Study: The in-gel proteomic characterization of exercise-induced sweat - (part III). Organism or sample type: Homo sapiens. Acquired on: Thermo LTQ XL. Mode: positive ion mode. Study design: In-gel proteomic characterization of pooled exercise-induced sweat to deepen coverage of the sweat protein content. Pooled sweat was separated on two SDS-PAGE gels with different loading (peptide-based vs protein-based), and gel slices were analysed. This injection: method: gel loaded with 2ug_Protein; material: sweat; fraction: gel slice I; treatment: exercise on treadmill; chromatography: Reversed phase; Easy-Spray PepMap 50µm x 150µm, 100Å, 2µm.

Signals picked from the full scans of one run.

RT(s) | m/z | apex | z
1535 | 1067.028 | 3.5e4 | -
1535 | 859.897 | 3.3e4 | -
1535 | 1103.205 | 3.2e4 | -
1535 | 521.060 | 2.6e4 | -
1535 | 1305.435 | 2.5e4 | -
1535 | 487.045 | 2.4e4 | -
1535 | 1047.023 | 1.8e4 | -
1535 | 486.053 | 1.7e4 | -
1535 | 1032.034 | 1.7e4 | -
1543 | 724.993 | 5.2e4 | 1
1543 | 1145.099 | 5.0e4 | 1
1543 | 742.941 | 4.8e4 | -
1543 | 1037.068 | 4.6e4 | -
1543 | 555.043 | 3.9e4 | -
1543 | 590.079 | 3.7e4 | -
1543 | 489.083 | 3.7e4 | -
1543 | 556.027 | 2.2e4 | -
1543 | 637.977 | 2.2e4 | -
1543 | 743.541 | 2.2e4 | -
1551 | 929.943 | 4.2e4 | -
1551 | 577.043 | 3.9e4 | -
1551 | 634.958 | 3.5e4 | -
1551 | 648.973 | 3.2e4 | -
1551 | 619.966 | 2.8e4 | 1
1551 | 647.946 | 2.4e4 | -
1551 | 723.856 | 2.1e4 | -
1551 | 355.080 | 2.0e4 | -
1551 | 673.996 | 1.8e4 | -
1551 | 360.026 | 1.8e4 | -
1551 | 722.100 | 1.5e4 | -
1551 | 627.958 | 1.5e4 | -
1551 | 1219.024 | 1.4e4 | -
1551 | 875.389 | 1.4e4 | -
1551 | 708.972 | 1.1e4 | -
1558 | 401.031 | 2.4e4 | -
1558 | 670.326 | 1.9e4 | -
1558 | 616.970 | 1.8e4 | -
1558 | 477.006 | 1.6e4 | -
1558 | 652.995 | 1.5e4 | -
1558 | 609.108 | 1.2e4 | -
1566 | 944.517 | 4.9e4 | -
1566 | 690.313 | 4.6e4 | 2
1566 | 619.008 | 4.3e4 | -
1566 | 646.977 | 4.2e4 | -
1566 | 690.127 | 3.3e4 | -
1566 | 639.000 | 3.3e4 | -
1566 | 847.465 | 2.8e4 | -
1566 | 377.062 | 1.9e4 | -
1566 | 652.964 | 1.6e4 | -
1566 | 611.123 | 1.1e4 | -
1566 | 623.969 | 1.0e4 | -
1574 | 1010.934 | 3.5e4 | -
1574 | 473.088 | 2.7e4 | -
1574 | 489.054 | 9.1e3 | -
1581 | 716.147 | 9.1e3 | -
1589 | 792.353 | 5.0e4 | -
1589 | 931.156 | 4.3e4 | -
1589 | 930.904 | 3.4e4 | -
1589 | 795.116 | 1.9e4 | -
1589 | 709.080 | 1.0e4 | -
1597 | 1384.221 | 5.3e4 | 3
1597 | 1038.922 | 5.1e4 | -
1597 | 598.313 | 4.5e4 | -
1597 | 934.410 | 3.0e4 | -
1597 | 1039.422 | 2.8e4 | -
1597 | 893.896 | 2.0e4 | -
1597 | 747.402 | 9.1e3 | -
1597 | 507.076 | 8.5e3 | -
1605 | 867.392 | 4.7e4 | -
1605 | 587.936 | 3.0e4 | -
1605 | 975.454 | 1.7e4 | -
1605 | 559.122 | 1.4e4 | -
1620 | 369.176 | 5.3e4 | -
1620 | 631.089 | 1.4e4 | -
1620 | 738.076 | 8.1e3 | -
1627 | 1059.791 | 4.7e4 | -
1627 | 1059.959 | 3.7e4 | -
1627 | 1057.121 | 3.5e4 | 3
1627 | 876.444 | 3.4e4 | -
1627 | 1057.622 | 2.7e4 | -
1627 | 1093.962 | 2.6e4 | 2
1627 | 1060.125 | 2.3e4 | -
1627 | 423.013 | 2.3e4 | -
1627 | 1104.172 | 2.2e4 | -
1627 | 1060.292 | 1.7e4 | -
1627 | 421.170 | 1.7e4 | -
1627 | 688.111 | 1.5e4 | -
1627 | 666.129 | 1.5e4 | -
1627 | 893.140 | 1.3e4 | -
1627 | 1062.457 | 1.1e4 | -
1627 | 426.013 | 1.0e4 | -
1627 | 458.039 | 9.3e3 | -
1634 | 794.400 | 5.8e4 | 2
1634 | 368.008 | 2.1e4 | -
1634 | 410.038 | 1.0e4 | -
1641 | 577.123 | 7.4e3 | -
1649 | 521.280 | 2.0e4 | -
1649 | 411.030 | 1.1e4 | -
1656 | 653.375 | 2.2e4 | -
1656 | 559.020 | 1.9e4 | -
